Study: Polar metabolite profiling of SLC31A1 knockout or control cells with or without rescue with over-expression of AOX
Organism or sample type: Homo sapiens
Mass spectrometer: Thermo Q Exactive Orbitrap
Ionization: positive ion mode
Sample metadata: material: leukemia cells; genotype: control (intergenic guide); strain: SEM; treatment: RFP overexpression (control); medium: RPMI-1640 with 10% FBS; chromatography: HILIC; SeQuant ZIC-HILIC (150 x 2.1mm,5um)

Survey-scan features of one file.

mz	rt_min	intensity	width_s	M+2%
421.900	17.89	1.9e5	12	-
856.259	17.89	1.8e5	15	-
961.722	17.89	1.8e5	13	-
568.839	17.89	1.6e5	18	-
382.904	17.89	1.6e5	13	-
70.753	17.89	1.4e5	22	-
98.309	17.89	1.3e5	28	-
86.974	17.89	1.3e5	19	-
294.872	17.89	1.2e5	16	-
709.778	17.91	3.6e5	15	-
302.904	17.91	3.5e5	23	-
938.274	17.91	3.2e5	18	-
689.768	17.91	3.1e5	15	-
718.828	17.91	3.0e5	25	-
526.831	17.91	2.9e5	22	-
728.317	17.91	2.6e5	19	-
976.660	17.91	2.6e5	23	-
750.295	17.91	2.6e5	15	-
908.740	17.91	2.6e5	25	-
298.921	17.91	2.5e5	23	-
759.314	17.91	2.2e5	22	-
613.334	17.91	2.1e5	18	-
927.283	17.91	2.0e5	16	-
77.642	17.91	1.7e5	13	-
77.204	17.91	1.0e5	22	-
835.753	17.94	3.5e5	18	-
539.847	17.94	3.2e5	15	-
888.734	17.94	3.1e5	19	-
413.265	17.94	2.6e5	20	-
79.647	17.94	2.2e5	13	-
606.293	17.94	2.2e5	10	-
896.281	17.94	2.0e5	20	-
72.081	17.94	1.7e5	18	-
82.089	17.94	1.7e5	15	-
91.420	17.94	1.6e5	18	-
929.255	17.94	1.5e5	12	-
717.325	17.94	1.4e5	10	-
168.887	17.94	9.9e4	35	-
234.902	17.96	3.7e5	32	-
897.751	17.96	3.4e5	22	-
762.757	17.96	3.3e5	15	-
655.328	17.96	2.9e5	12	-
855.758	17.96	2.8e5	20	-
666.319	17.96	2.8e5	25	-
877.741	17.96	2.7e5	26	-
941.711	17.96	2.4e5	20	-
843.295	17.96	2.3e5	22	-
75.200	17.96	2.3e5	22	-
677.306	17.96	1.9e5	15	-
342.895	17.96	1.9e5	23	-
70.315	17.96	1.9e5	15	-
519.821	17.96	1.7e5	12	-
938.776	17.96	1.7e5	13	-
400.902	17.96	1.6e5	18	-
317.915	17.96	1.5e5	15	-
100.752	17.96	1.5e5	15	-
85.219	17.96	1.1e5	32	-
970.740	17.99	3.3e5	28	-
824.761	17.99	3.2e5	19	-
981.734	17.99	2.9e5	29	-
249.965	17.99	2.3e5	34	-
951.735	17.99	1.7e5	13	-
615.307	17.99	1.5e5	12	-
130.050	17.99	1.4e5	10	-
168.938	18.01	3.1e5	13	-
488.868	18.01	3.0e5	25	-
235.015	18.01	2.8e5	18	-
834.283	18.01	2.6e5	18	-
700.791	18.01	2.6e5	23	-
918.264	18.01	2.4e5	19	-
528.850	18.01	2.0e5	26	-
75.199	18.01	1.5e5	23	-
315.936	18.03	3.0e5	28	-
248.931	18.03	2.3e5	28	-
195.123	18.03	1.5e5	12	-
292.908	18.03	1.4e5	26	-
919.734	18.06	1.9e5	10	-
140.972	18.08	2.8e5	104	-
286.928	18.08	1.6e5	18	-
235.011	18.08	1.6e5	13	-
275.028	18.08	1.4e5	15	-
173.201	18.08	1.4e5	124	-
382.903	18.08	1.3e5	10	-
779.825	18.08	1.2e5	10	-
123.055	18.13	2.7e5	21	-
279.159	18.13	1.6e5	18	-
226.905	18.13	1.2e5	13	-
433.329	18.13	1.1e5	118	-
146.081	18.13	1.1e5	114	-
129.139	18.16	3.0e5	124	-
199.181	18.16	1.5e5	73	-
273.167	18.16	8.2e4	13	-
188.092	18.18	1.0e5	120	-
777.791	18.18	1.0e5	7	-
189.196	18.18	8.5e4	9	-
174.076	18.18	5.5e4	111	-
819.784	18.21	1.8e5	7	-
186.944	18.21	1.3e5	18	-
872.764	18.21	1.1e5	7	-
128.143	18.21	9.5e4	9	-
312.907	18.21	7.4e4	10	-
144.920	18.23	1.6e5	16	-
226.936	18.23	9.9e4	16	-
860.741	18.23	9.8e4	7	-
842.704	18.23	8.8e4	12	-
112.112	18.23	6.3e4	21	-
732.799	18.26	3.6e5	12	-
692.779	18.26	3.4e5	12	-
330.876	18.26	3.1e5	15	-
180.964	18.26	3.0e5	52	-
674.740	18.26	2.9e5	10	-
838.758	18.26	2.1e5	7	-
128.916	18.26	1.8e5	9	-
900.762	18.26	1.8e5	10	-
124.087	18.26	1.7e5	90	-
736.745	18.26	1.7e5	10	-
84.963	18.26	1.5e5	7	-
776.759	18.26	1.4e5	7	-
798.742	18.26	1.4e5	10	-
710.815	18.26	1.4e5	13	-
100.112	18.26	1.1e5	15	-
820.727	18.26	1.1e5	12	-
336.871	18.26	1.0e5	16	-
780.706	18.26	9.9e4	9	-
714.735	18.26	8.3e4	12	-
129.102	18.26	7.1e4	10	-
442.835	18.26	5.9e4	9	-
566.837	18.26	5.3e4	7	-
586.819	18.28	3.7e5	13	-
546.803	18.28	3.0e5	15	-
714.761	18.28	2.6e5	15	-
436.839	18.28	2.4e5	10	-
608.776	18.28	2.4e5	13	-
652.764	18.28	2.2e5	13	-
754.777	18.28	2.1e5	9	-
816.781	18.28	1.9e5	9	-
329.004	18.28	1.8e5	117	-
922.745	18.28	1.7e5	9	-
626.834	18.28	1.2e5	12	-
758.722	18.28	9.2e4	15	-
735.803	18.28	8.0e4	9	-
570.781	18.28	7.5e4	10	-
234.077	18.28	5.4e4	44	-
96.044	18.28	4.8e4	107	-
148.060	18.28	4.5e4	105	-
708.753	18.30	1.6e5	13	-
170.096	18.30	1.4e5	118	-
770.751	18.30	1.4e5	10	-
944.722	18.30	1.2e5	10	-
144.935	18.30	1.2e5	26	-
690.716	18.30	1.1e5	16	-
374.891	18.30	1.0e5	15	-
938.720	18.30	9.5e4	12	-
458.874	18.30	7.6e4	15	-
642.808	18.30	7.6e4	21	-
144.918	18.30	7.1e4	13	-
184.181	18.30	6.4e4	88	-
504.812	18.30	6.0e4	12	-
332.893	18.30	5.6e4	15	-
203.223	18.30	5.6e4	104	-
270.900	18.30	4.7e4	14	-
948.676	18.30	4.1e4	26	-
584.756	18.33	3.0e5	18	-
624.772	18.33	1.5e5	18	-
730.737	18.33	1.5e5	13	-
144.974	18.33	1.2e5	23	-
668.738	18.33	1.1e5	15	-
752.714	18.33	7.5e4	13	-
814.717	18.33	6.8e4	14	-
836.696	18.33	6.7e4	15	-
202.180	18.33	5.6e4	105	-
452.814	18.33	5.2e4	29	-
520.811	18.33	5.2e4	12	-
217.105	18.33	4.8e4	13	-
434.829	18.35	3.5e5	23	-
518.786	18.35	3.0e5	23	-
144.933	18.35	2.8e5	23	-
664.792	18.35	1.8e5	29	-
646.755	18.35	1.8e5	21	-
686.770	18.35	1.7e5	18	-
602.794	18.35	1.6e5	26	-
562.774	18.35	1.4e5	23	-
167.082	18.35	1.4e5	124	-
748.768	18.35	1.3e5	18	-
916.738	18.35	1.0e5	12	-
346.849	18.35	8.4e4	23	-
832.755	18.35	8.2e4	23	-
854.731	18.35	6.9e4	15	-
640.720	18.35	6.5e4	24	-
268.870	18.35	6.3e4	18	-
186.924	18.35	5.4e4	15	-
149.117	18.35	5.0e4	21	-
414.845	18.35	4.9e4	20	-
586.755	18.35	4.9e4	20	-
144.910	18.35	4.8e4	10	-
520.784	18.35	4.4e4	29	-
580.811	18.38	1.7e5	24	-
284.875	18.38	1.5e5	21	-
600.731	18.38	1.3e5	26	-
624.746	18.38	1.3e5	12	-
746.712	18.38	7.5e4	23	-
812.745	18.38	4.5e4	9	-
886.679	18.38	4.4e4	20	-
144.921	18.40	3.2e5	15	-
496.830	18.40	3.1e5	23	-
456.811	18.40	2.8e5	26	-
558.828	18.40	2.5e5	24	-
518.812	18.40	2.3e5	24	-
450.803	18.40	2.1e5	15	-
540.795	18.40	2.1e5	20	-
240.886	18.40	1.8e5	21	-
534.761	18.40	1.5e5	26	-
390.800	18.40	1.4e5	20	-
702.745	18.40	1.3e5	21	-
680.761	18.40	1.2e5	23	-
578.748	18.40	1.1e5	23	-
160.908	18.40	8.5e4	11	-
764.743	18.40	8.0e4	17	-
706.690	18.40	7.1e4	23	-
330.863	18.40	6.7e4	17	-
144.937	18.40	6.5e4	18	-
414.005	18.40	6.3e4	111	-
138.091	18.40	5.2e4	105	-
768.688	18.40	5.1e4	26	-
176.092	18.40	4.2e4	99	-
348.867	18.40	4.0e4	9	-
444.794	18.40	3.9e4	14	-
775.733	18.40	3.9e4	17	-
113.071	18.40	3.2e4	98	-
167.154	18.40	3.0e4	99	-
202.892	18.43	3.0e5	20	-
328.865	18.43	2.8e5	23	-
80.954	18.43	2.7e5	27	-
144.922	18.43	2.6e5	24	-
366.820	18.43	2.4e5	18	-
244.883	18.43	2.1e5	20	-
324.829	18.43	2.0e5	20	-
510.741	18.43	1.4e5	18	-
228.196	18.43	1.2e5	114	-
290.910	18.43	1.1e5	24	-
160.894	18.43	1.1e5	18	-
352.844	18.43	1.0e5	18	-
164.898	18.43	9.2e4	20	-
786.726	18.43	9.1e4	21	-
226.910	18.43	6.7e4	23	-
185.923	18.43	6.7e4	23	-
382.794	18.43	6.5e4	17	-
870.706	18.43	6.3e4	20	-
808.709	18.43	4.3e4	18	-
494.767	18.45	3.3e5	23	-
123.055	18.45	2.0e5	96	-
136.062	18.45	1.6e5	127	-
472.785	18.45	1.5e5	21	-
260.857	18.45	1.2e5	14	-
344.839	18.45	1.1e5	17	-
196.938	18.45	1.0e5	29	-
218.866	18.45	9.8e4	15	-
724.728	18.45	7.8e4	27	-
466.776	18.45	5.9e4	14	-
612.755	18.45	5.5e4	18	-
590.776	18.45	5.5e4	14	-
393.289	18.45	4.9e4	102	-
458.809	18.45	4.7e4	24	-
180.871	18.45	4.7e4	14	-
122.945	18.45	4.3e4	29	-
572.740	18.45	4.2e4	17	-
160.847	18.45	3.7e4	21	-
852.671	18.45	3.5e4	20	-
270.862	18.45	3.3e4	15	-
602.730	18.45	3.3e4	20	-
238.891	18.45	3.2e4	20	-
992.646	18.45	3.0e4	11	-
394.851	18.45	2.8e4	59	-
536.785	18.45	2.8e4	9	-
309.227	18.45	2.7e4	95	-
298.812	18.48	2.2e5	14	-
96.928	18.48	2.0e5	17	-
412.846	18.48	1.9e5	24	-
512.804	18.48	1.5e5	18	-
404.776	18.48	1.5e5	15	-
574.802	18.48	1.5e5	21	-
596.785	18.48	1.3e5	18	-
428.819	18.48	1.2e5	18	-
640.746	18.48	1.1e5	20	-
480.791	18.48	1.0e5	17	-
496.765	18.48	1.0e5	20	-
528.779	18.48	7.2e4	12	-
550.735	18.48	6.6e4	20	-
696.736	18.48	6.5e4	18	-
300.811	18.48	6.5e4	14	-
368.818	18.48	5.6e4	18	-
656.721	18.48	5.5e4	20	-
166.097	18.48	5.3e4	43	-
802.700	18.48	5.3e4	15	-
830.692	18.48	4.6e4	30	-
474.847	18.48	4.5e4	18	-
163.075	18.48	4.1e4	105	-
138.055	18.48	3.9e4	96	-
155.045	18.48	3.8e4	95	-
576.801	18.48	3.5e4	9	-
658.782	18.48	3.5e4	11	-
75.100	18.48	3.3e4	63	-
114.055	18.48	3.1e4	63	-
216.868	18.51	3.1e5	18	-
144.923	18.51	2.5e5	14	-
338.805	18.51	1.7e5	17	-
444.769	18.51	1.4e5	14	-
125.071	18.51	1.3e5	118	-
160.896	18.51	1.1e5	15	-
662.730	18.51	1.1e5	21	-
160.908	18.51	1.0e5	12	-
267.869	18.51	9.9e4	23	-
534.785	18.51	9.9e4	21	-
430.793	18.51	9.8e4	20	-
616.701	18.51	7.7e4	18	-
556.765	18.51	7.3e4	20	-
512.739	18.51	5.6e4	15	-
678.699	18.51	5.3e4	20	-
536.759	18.51	5.2e4	21	-
150.027	18.51	5.1e4	102	-
340.803	18.51	4.8e4	17	-
138.919	18.51	4.7e4	27	-
526.716	18.51	4.7e4	11	-
306.882	18.51	4.6e4	21	-
406.774	18.51	4.5e4	11	-
722.665	18.51	4.5e4	20	-
550.761	18.51	4.4e4	21	-
436.826	18.51	4.3e4	15	-
222.917	18.51	4.1e4	37	-
250.051	18.51	4.0e4	24	-
228.232	18.51	3.5e4	96	-
864.697	18.51	3.2e4	21	-
146.980	18.51	3.1e4	98	-
286.835	18.51	2.9e4	9	-
460.743	18.51	2.8e4	8	-
159.113	18.51	2.6e4	92	-
618.764	18.53	1.0e5	21	-
420.318	18.53	9.8e4	115	-
718.720	18.53	8.3e4	17	-
488.759	18.53	6.3e4	15	-
740.702	18.53	5.3e4	15	-
700.681	18.53	4.3e4	18	-
160.955	18.53	4.0e4	21	-
446.767	18.53	4.0e4	11	-
315.174	18.53	3.4e4	101	-
290.268	18.53	3.4e4	46	-
634.738	18.56	4.7e4	18	-
135.102	18.56	4.3e4	99	-
594.723	18.56	4.1e4	18	-
155.082	18.56	4.1e4	101	-
141.066	18.56	3.3e4	95	-
514.802	18.56	3.2e4	17	-
160.911	18.56	3.1e4	24	-
628.727	18.56	2.4e4	8	-
230.140	18.58	3.0e4	92	-
172.097	18.58	2.6e4	59	-
251.185	18.61	5.9e4	104	-
202.918	18.61	5.8e4	29	-
170.118	18.61	4.1e4	84	-
137.071	18.61	4.0e4	101	-
90.055	18.61	3.2e4	96	-
178.035	18.61	2.8e4	92	-
163.033	18.61	2.5e4	8	-
250.988	18.63	3.0e4	8	-
801.752	18.63	2.7e4	15	-
128.968	18.63	2.3e4	11	-
984.744	18.66	3.5e4	43	-
136.076	18.66	2.7e4	85	-
205.191	18.66	2.4e4	84	-
156.945	18.68	5.6e4	35	-
130.086	18.68	2.7e4	75	-
126.055	18.68	2.7e4	84	-
120.056	18.68	2.3e4	26	-
127.050	18.71	2.5e4	86	-
774.697	18.71	2.3e4	22	-
158.165	18.73	7.5e4	97	-
420.331	18.73	7.3e4	97	-
160.181	18.73	6.6e4	102	-
858.679	18.73	3.5e4	17	-
126.128	18.73	2.9e4	81	-
104.992	18.73	2.6e4	18	-
159.186	18.76	3.2e4	101	-
149.071	18.76	3.1e4	42	-
896.725	18.76	2.9e4	15	-
976.671	18.76	2.6e4	14	-
172.116	18.76	2.6e4	86	-
960.697	18.76	2.3e4	20	-
128.915	18.78	6.6e4	23	-
122.006	18.78	3.1e4	48	-
358.891	18.78	2.8e4	40	-
486.838	18.81	2.0e5	33	-
128.949	18.81	1.4e5	19	-
144.982	18.81	1.0e5	113	-
922.747	18.81	4.9e4	31	-
354.894	18.81	4.1e4	28	-
738.808	18.81	3.6e4	28	-
793.766	18.81	3.6e4	9	-
694.841	18.81	3.2e4	31	-
129.066	18.81	3.0e4	51	-
610.860	18.81	3.0e4	28	-
